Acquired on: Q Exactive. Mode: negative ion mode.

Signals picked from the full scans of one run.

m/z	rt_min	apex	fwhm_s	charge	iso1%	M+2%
379.053	3.09	1.9e5	32	-	-	-
314.730	3.09	6.0e4	12	-	-	-
387.039	3.09	5.2e4	30	-	-	-
187.025	3.10	4.6e5	41	-	-	-
565.124	3.10	2.4e5	32	1	26	-
186.017	3.10	4.2e4	9	-	-	-
75.009	3.12	2.5e5	27	-	-	-
564.128	3.12	6.6e4	26	-	-	-
131.935	3.12	5.5e4	24	-	-	-
174.013	3.12	5.0e4	56	-	-	-
151.040	3.12	4.4e4	59	-	-	-
125.900	3.15	1.8e5	29	-	-	-
253.020	3.15	7.5e4	29	-	-	-
105.019	3.17	3.7e5	65	-	-	-
307.085	3.19	1.1e5	12	1	13	-
436.063	3.19	5.3e4	35	-	-	-
182.046	3.20	5.9e4	29	-	-	-
235.046	3.20	4.7e4	11	-	-	-
238.073	3.22	4.6e4	20	-	-	-
395.101	3.22	2.8e5	68	1	16	-
378.074	3.22	2.3e5	26	-	-	-
365.037	3.22	2.0e5	52	1	18	-
119.035	3.22	1.4e5	29	-	-	-
334.084	3.22	1.1e5	15	-	-	-
375.489	3.22	6.0e4	33	-	-	-
390.086	3.22	5.8e4	8	-	-	-
145.008	3.22	4.2e4	9	-	-	-
335.080	3.25	5.0e5	15	1	11	-
121.041	3.25	7.3e4	39	-	-	-
188.021	3.30	1.6e5	26	-	-	-
87.045	3.30	1.5e5	42	-	-	-
147.019	3.30	9.8e4	45	-	-	-
362.034	3.30	8.7e4	15	-	-	-
168.067	3.30	8.6e4	26	-	-	-
144.968	3.30	4.7e4	45	-	-	-
75.009	3.32	5.3e5	21	-	-	-
202.012	3.32	3.7e5	23	-	-	-
135.057	3.32	5.0e4	38	-	-	-
137.036	3.32	4.2e4	24	-	-	-
425.058	3.34	2.2e5	20	1	19	-
269.031	3.34	1.1e5	20	-	-	-
146.018	3.35	5.1e5	46	-	-	-
127.004	3.35	4.1e5	48	-	-	-
406.069	3.35	1.6e5	21	-	-	-
436.092	3.35	7.2e4	35	-	-	-
145.009	3.35	7.0e4	15	-	-	-
183.013	3.35	6.5e4	17	-	-	-
145.061	3.35	4.7e4	30	-	-	-
293.069	3.35	4.4e4	26	-	-	-
258.062	3.37	6.1e4	27	-	-	-
189.005	3.37	1.3e5	24	-	-	-
228.052	3.37	9.2e4	23	-	-	-
129.015	3.37	7.9e4	11	-	-	-
210.983	3.37	6.9e4	57	-	-	-
203.037	3.37	6.9e4	60	-	-	-
229.036	3.37	6.5e4	21	-	-	-
134.047	3.37	4.6e4	6	-	-	-
261.942	3.37	4.4e4	38	-	-	-
132.868	3.40	2.5e5	27	-	-	-
451.057	3.40	6.9e4	18	-	-	-
844.579	3.40	5.3e4	9	-	-	-
129.024	3.42	6.6e4	26	-	-	-
180.031	3.42	4.7e4	39	-	-	-
203.003	3.45	9.7e4	17	-	-	-
129.024	3.45	7.9e4	32	-	-	-
129.015	3.45	7.7e4	26	-	-	-
145.021	3.45	5.5e4	8	-	-	-
478.102	3.45	4.7e4	53	-	-	-
94.030	3.45	4.2e4	9	-	-	-
268.047	3.47	7.8e4	36	-	-	-
348.030	3.47	1.6e5	56	-	-	-
136.864	3.47	7.4e4	26	-	-	-
533.060	3.47	6.6e4	15	1	17	-
125.036	3.47	4.4e4	39	-	-	-
321.064	3.52	1.6e5	29	1	15	-
275.041	3.52	1.3e5	42	1	14	-
348.063	3.52	7.8e4	39	-	-	-
233.012	3.52	7.6e4	18	-	-	-
320.068	3.52	5.0e4	17	-	-	-
277.057	3.55	4.2e4	15	-	-	-
350.063	3.57	4.8e4	27	-	-	-
244.047	3.57	1.1e5	63	-	-	-
125.900	3.57	9.6e4	6	-	-	-
266.999	3.57	5.6e4	30	-	-	-
293.998	3.57	5.4e4	18	-	-	-
385.064	3.60	9.9e4	33	-	-	-
145.020	3.60	5.0e4	12	-	-	-
185.010	3.60	5.0e4	20	-	-	-
806.597	3.60	4.7e4	50	-	-	-
128.981	3.62	5.9e4	38	-	-	-
152.036	3.65	7.2e4	116	-	-	-
223.799	3.67	7.8e4	6	-	-	-
94.030	3.67	4.7e4	12	-	-	-
164.029	3.67	4.6e4	33	-	-	-
155.072	3.67	4.4e4	21	-	-	-
115.040	3.70	1.1e5	39	-	-	-
125.900	3.70	9.1e4	7	-	-	-
199.025	3.70	5.7e4	39	-	-	-
220.179	3.70	5.0e4	6	-	-	-
153.067	3.70	5.0e4	49	-	-	-
507.118	3.70	5.0e4	36	-	-	-
537.091	3.70	4.2e4	25	-	-	-
349.059	3.72	2.9e5	41	-	-	-
351.058	3.72	7.7e4	28	-	-	-
291.036	3.72	1.0e5	32	-	-	-
272.042	3.72	5.3e4	33	-	-	-
145.009	3.72	4.8e4	9	-	-	-
459.057	3.77	1.1e5	27	1	17	-
337.042	3.77	7.1e4	18	-	-	-
683.115	3.77	6.8e4	31	-	-	-
469.115	3.79	1.7e5	5	-	-	-
236.005	3.80	2.2e5	66	-	-	-
960.204	3.80	1.1e5	33	-	-	-
223.799	3.80	7.3e4	3	-	-	-
491.084	3.80	7.1e4	36	1	22	-
221.801	3.80	5.4e4	3	-	-	-
961.201	3.82	2.0e5	34	-	-	-
145.009	3.82	5.4e4	7	-	-	-
795.149	3.82	4.6e4	19	-	-	-
112.041	3.82	4.4e4	39	-	-	-
111.057	3.82	4.3e4	15	-	-	-
469.067	3.84	6.6e4	46	-	-	-
245.031	3.85	4.0e5	22	1	10	-
943.190	3.85	1.1e5	28	1	42	-
134.061	3.85	1.1e5	40	-	-	-
837.163	3.85	1.0e5	19	-	-	-
163.015	3.85	9.6e4	13	-	-	-
129.015	3.85	7.8e4	24	-	-	-
374.027	3.85	4.8e4	21	-	-	-
103.000	3.85	4.5e4	7	-	-	-
469.074	3.85	4.2e4	34	-	-	-
179.055	3.87	1.5e5	30	-	-	-
220.047	3.87	8.6e4	9	-	-	-
155.083	3.87	8.1e4	16	-	-	-
956.245	3.87	5.9e4	21	-	-	-
103.999	3.87	5.2e4	71	-	-	-
887.570	3.87	5.1e4	10	-	-	-
573.077	3.89	7.2e4	33	-	-	-
294.994	3.90	1.7e5	51	-	-	-
103.007	3.90	4.9e4	6	-	-	-
102.976	3.90	4.6e4	6	-	-	-
75.026	3.92	1.1e5	16	-	-	-
195.042	3.92	7.3e4	18	-	-	-
962.204	3.92	7.2e4	31	1	43	-
997.270	3.92	6.1e4	27	-	-	-
722.517	3.92	4.5e4	9	-	-	-
749.145	3.95	5.2e5	18	1	27	10
855.173	3.95	4.0e5	24	1	29	-
748.149	3.95	2.3e5	19	-	-	-
854.176	3.95	1.8e5	28	-	-	-
141.067	3.95	8.7e4	19	-	-	-
103.000	3.95	6.8e4	7	-	-	-
891.243	3.95	6.5e4	18	-	-	-
886.560	3.95	4.8e4	16	-	-	-
901.176	3.95	4.6e4	10	-	-	-
996.272	3.95	4.5e4	6	-	-	-
125.900	3.97	9.0e4	24	-	-	-
153.991	3.97	8.9e4	27	-	-	-
86.033	3.97	6.7e4	79	-	-	-
128.981	3.97	5.8e4	27	-	-	-
572.080	3.97	4.5e4	30	-	-	-
154.999	4.00	4.7e5	39	1	8	-
160.026	4.00	7.8e4	42	-	-	-
137.036	4.00	4.6e4	12	-	-	-
177.041	4.02	4.5e5	40	-	-	-
284.032	4.02	4.2e5	43	-	-	-
468.118	4.02	3.8e5	66	-	-	-
142.999	4.02	3.1e5	25	-	-	-
467.121	4.02	2.1e5	42	-	-	-
713.125	4.02	1.7e5	18	-	-	-
505.101	4.02	1.7e5	39	1	22	-
453.095	4.02	1.4e5	42	-	-	-
379.034	4.02	1.1e5	4	-	-	-
607.095	4.02	1.0e5	15	-	-	-
269.026	4.02	9.9e4	44	2	42	-
105.008	4.02	9.6e4	28	-	-	-
88.988	4.02	9.1e4	72	-	-	-
372.972	4.02	7.8e4	13	-	-	-
406.053	4.02	7.5e4	33	-	-	-
129.025	4.02	7.2e4	25	-	-	-
393.033	4.02	7.1e4	4	-	-	-
159.030	4.02	5.8e4	72	-	-	-
279.025	4.02	5.7e4	31	-	-	-
504.105	4.02	5.5e4	12	-	-	-
418.081	4.02	5.3e4	51	-	-	-
152.981	4.02	5.0e4	7	-	-	-
975.214	4.02	4.9e4	12	-	-	-
346.031	4.02	4.7e4	4	-	-	-
290.016	4.04	5.2e4	21	-	-	-
334.047	4.04	4.6e4	21	-	-	-
472.109	4.05	9.0e4	33	-	-	-
103.000	4.05	7.2e4	7	-	-	-
154.015	4.05	4.6e4	6	-	-	-
469.130	4.07	4.9e4	38	-	-	-
77.013	4.07	1.6e5	28	-	-	-
157.015	4.07	1.1e5	21	-	-	-
709.075	4.07	6.2e4	6	-	-	-
102.976	4.07	6.1e4	21	-	-	-
393.049	4.12	5.3e5	53	-	-	-
104.007	4.12	3.4e5	28	-	-	-
278.024	4.12	2.6e5	29	-	-	-
115.999	4.12	2.3e5	33	-	-	-
365.080	4.12	2.3e5	37	-	-	-
74.992	4.12	1.3e5	7	-	-	-
409.028	4.12	8.8e4	15	-	-	-
434.063	4.12	6.2e4	24	-	-	-
307.031	4.12	5.4e4	6	-	-	-
655.138	4.12	5.3e4	16	-	-	-
214.833	4.12	4.5e4	13	-	-	-
375.039	4.15	3.1e5	33	-	-	-
406.069	4.15	2.6e5	24	-	-	-
117.014	4.15	1.0e5	18	-	-	-
303.054	4.15	9.1e4	34	-	-	-
182.991	4.15	8.6e4	9	-	-	-
215.068	4.15	5.5e4	16	-	-	-
126.020	4.15	5.0e4	57	-	-	-
742.542	4.15	4.9e4	9	-	-	-
698.133	4.15	4.5e4	16	-	-	-
221.042	4.15	4.4e4	3	-	-	-
441.052	4.15	4.3e4	4	-	-	-
87.009	4.17	3.4e5	67	-	-	-
467.086	4.17	2.5e5	31	-	-	-
408.069	4.17	1.6e5	21	-	-	-
284.533	4.17	1.3e5	27	-	-	-
378.058	4.17	1.2e5	36	-	-	-
681.098	4.17	1.0e5	27	1	36	-
312.042	4.17	1.0e5	25	-	-	-
552.089	4.17	7.9e4	13	-	-	-
569.071	4.17	4.7e4	16	-	-	-
553.086	4.19	2.9e5	19	-	-	-
404.053	4.20	1.2e5	40	-	-	-
88.988	4.20	9.8e4	9	-	-	-
219.107	4.20	7.9e4	52	-	-	-
221.042	4.20	6.2e4	4	-	-	-
575.070	4.20	5.9e4	21	1	20	-
466.089	4.20	5.6e4	28	-	-	-
485.039	4.20	4.7e4	12	-	-	-
159.030	4.20	4.5e4	10	-	-	-
376.043	4.22	4.5e4	33	-	-	-
182.994	4.22	9.5e4	7	-	-	-
152.981	4.22	8.5e4	46	-	-	-
374.042	4.22	8.1e4	28	-	-	-
125.900	4.22	7.9e4	9	-	-	-
189.013	4.22	6.5e4	7	-	-	-
123.057	4.22	6.2e4	6	-	-	-
116.035	4.22	6.0e4	15	-	-	-
699.130	4.22	5.8e4	19	-	-	-
439.079	4.22	5.1e4	16	-	-	-
468.092	4.22	4.9e4	16	-	-	-
314.041	4.22	4.7e4	25	-	-	-
405.049	4.25	4.3e5	49	-	-	-
376.058	4.25	2.7e5	37	-	-	-
433.025	4.25	2.3e5	40	-	-	-
335.080	4.25	1.6e5	25	1	24	-
116.985	4.25	1.2e5	7	-	-	-
115.071	4.25	9.0e4	21	-	-	-
176.029	4.25	8.3e4	28	-	-	-
259.031	4.25	8.3e4	3	-	-	-
288.045	4.25	8.0e4	34	-	-	-
436.055	4.25	6.8e4	4	-	-	-
554.092	4.25	6.3e4	24	-	-	-
154.088	4.25	6.0e4	9	-	-	-
334.084	4.25	5.7e4	15	-	-	-
157.051	4.25	5.2e4	61	-	-	-
886.560	4.25	5.1e4	7	-	-	-
254.031	4.25	4.7e4	6	-	-	-
477.053	4.27	4.0e5	30	1	25	-
313.038	4.27	3.6e5	28	-	-	-
436.079	4.27	2.8e5	52	-	-	-
74.001	4.27	1.5e5	37	-	-	-
396.052	4.27	1.2e5	49	-	-	-
413.047	4.27	9.4e4	20	-	-	-
418.032	4.27	7.8e4	28	-	-	-
151.004	4.27	7.1e4	33	-	-	-
486.057	4.27	4.9e4	40	-	-	-
129.059	4.27	4.4e4	19	-	-	-
243.052	4.29	2.3e5	28	1	15	-
400.999	4.29	6.5e4	27	-	-	-
420.033	4.29	4.8e4	27	-	-	-
91.029	4.30	1.5e5	37	-	-	-
346.040	4.30	5.7e4	9	-	-	-
767.548	4.30	5.4e4	10	-	-	-
174.041	4.30	4.6e4	6	-	-	-
227.020	4.32	9.7e4	13	-	-	-
169.015	4.32	9.3e4	54	-	-	-
74.992	4.32	6.5e4	7	-	-	-
257.029	4.32	6.5e4	31	-	-	-
789.554	4.32	5.4e4	7	-	-	-
220.944	4.32	5.4e4	6	-	-	-
419.029	4.34	2.8e5	27	-	-	-
300.988	4.34	1.2e5	19	-	-	-
510.083	4.34	9.8e4	41	-	-	-
110.976	4.34	3.4e5	18	-	-	-
221.019	4.34	8.4e4	15	-	-	-
175.042	4.34	7.1e4	34	-	-	-
94.030	4.34	4.9e4	10	-	-	-
112.041	4.34	4.8e4	12	-	-	-
225.041	4.34	4.7e4	4	-	-	-
137.025	4.34	4.7e4	7	-	-	-
273.043	4.34	4.6e4	4	-	-	-
325.185	4.34	4.2e4	10	-	-	-
453.059	4.37	3.4e5	28	-	-	-
381.021	4.37	2.2e5	24	-	-	-
116.007	4.37	1.8e5	30	-	-	-
210.987	4.37	1.6e5	42	-	-	-
365.054	4.37	1.5e5	34	1	16	-
378.074	4.37	1.1e5	23	-	-	-
182.994	4.37	1.0e5	6	-	-	-
104.036	4.37	8.9e4	27	-	-	-
391.023	4.37	8.9e4	32	-	-	-
306.088	4.37	8.2e4	28	-	-	-
380.073	4.37	6.8e4	29	-	-	-
462.070	4.37	6.1e4	28	-	-	-
269.031	4.37	5.8e4	6	-	-	-
275.058	4.37	5.5e4	19	-	-	-
143.035	4.37	4.9e4	9	-	-	-
308.088	4.37	4.8e4	7	-	-	-
162.013	4.39	2.3e5	39	-	-	-
119.024	4.39	2.0e5	39	-	-	-
329.014	4.39	1.3e5	33	-	-	-
89.047	4.39	1.1e5	40	-	-	-
509.079	4.42	4.4e5	45	-	-	-
307.085	4.42	3.3e5	33	-	-	-
517.065	4.42	1.3e5	29	-	-	-
376.070	4.42	8.4e4	52	-	-	-
268.047	4.42	6.6e4	4	-	-	-
403.034	4.42	6.6e4	15	-	-	-
475.054	4.42	6.4e4	6	-	-	-
467.053	4.42	5.4e4	12	-	-	-
400.093	4.42	4.8e4	7	-	-	-
397.053	4.42	4.6e4	10	-	-	-
171.067	4.42	4.3e4	6	-	-	-
265.148	4.42	4.2e4	16	-	-	-
87.009	4.44	6.0e5	61	-	-	-
116.986	4.44	1.3e5	10	-	-	-
89.022	4.44	1.2e5	15	-	-	-
334.019	4.44	1.1e5	37	-	-	-
248.021	4.44	1.1e5	3	2	33	-
901.176	4.44	8.7e4	27	-	-	-
87.045	4.44	8.3e4	10	-	-	-
332.032	4.44	6.7e4	40	-	-	-
137.036	4.44	6.4e4	34	-	-	-
163.014	4.44	6.4e4	10	-	-	-
157.015	4.44	5.9e4	10	-	-	-
243.013	4.47	1.9e5	54	-	-	-
170.092	4.47	1.2e5	27	-	-	-
156.076	4.47	8.9e4	15	-	-	-
549.090	4.47	8.3e4	24	-	-	-
147.046	4.47	6.3e4	18	-	-	-
128.981	4.47	5.6e4	30	-	-	-
425.059	4.47	5.3e4	6	-	-	-
744.558	4.47	5.3e4	10	-	-	-
488.058	4.47	4.2e4	40	-	-	-
133.015	4.49	5.2e5	139	-	-	-
173.096	4.49	2.1e5	28	-	-	-
130.051	4.49	1.9e5	48	-	-	-
117.015	4.49	1.5e5	10	-	-	-
93.035	4.49	6.6e4	6	-	-	-
221.042	4.49	6.5e4	3	-	-	-
112.999	4.49	5.3e4	10	-	-	-
454.062	4.49	4.7e4	12	-	-	-
639.107	4.49	4.5e4	28	-	-	-
432.058	4.49	4.2e4	6	-	-	-
333.028	4.51	2.3e5	40	1	8	-
487.054	4.51	1.8e5	39	-	-	-
565.088	4.51	1.3e5	31	-	-	-
382.036	4.51	1.0e5	25	-	-	-
437.040	4.51	8.7e4	40	-	-	-
407.029	4.51	7.8e4	43	-	-	-
394.053	4.51	7.3e4	16	-	-	-
253.020	4.51	7.0e4	54	-	-	-
288.976	4.51	5.0e4	22	-	-	-
261.043	4.52	1.3e5	22	-	-	-
599.093	4.52	1.2e5	25	-	-	-
621.077	4.52	9.4e4	31	-	-	-
221.020	4.52	7.9e4	22	-	-	-
243.081	4.52	6.4e4	39	-	-	-
379.035	4.52	6.0e4	6	1	15	-
185.082	4.52	5.9e4	19	-	-	-
789.554	4.52	5.2e4	9	-	-	-
247.027	4.52	5.0e4	15	-	-	-
325.005	4.52	5.0e4	33	-	-	-
335.063	4.54	8.3e4	48	-	-	-
393.085	4.54	5.8e4	46	-	-	-
132.930	4.57	1.8e5	76	-	-	-
116.986	4.57	8.8e4	15	-	-	-
205.160	4.57	6.5e4	21	-	-	-
88.988	4.59	1.1e5	6	-	-	-
600.096	4.59	4.9e4	6	-	-	-
434.028	4.59	4.7e4	13	-	-	-
849.613	4.59	4.5e4	30	-	-	-
320.052	4.59	4.4e4	36	-	-	-
225.041	4.59	4.2e4	4	-	-	-
330.028	4.62	1.1e5	12	-	-	-
432.119	4.62	9.9e4	63	-	-	-
117.024	4.62	9.7e4	6	-	-	-
361.040	4.62	7.8e4	49	-	-	-
847.597	4.62	6.0e4	9	-	-	-
473.037	4.64	9.4e4	40	-	-	-
677.049	4.64	6.6e4	33	1	21	-
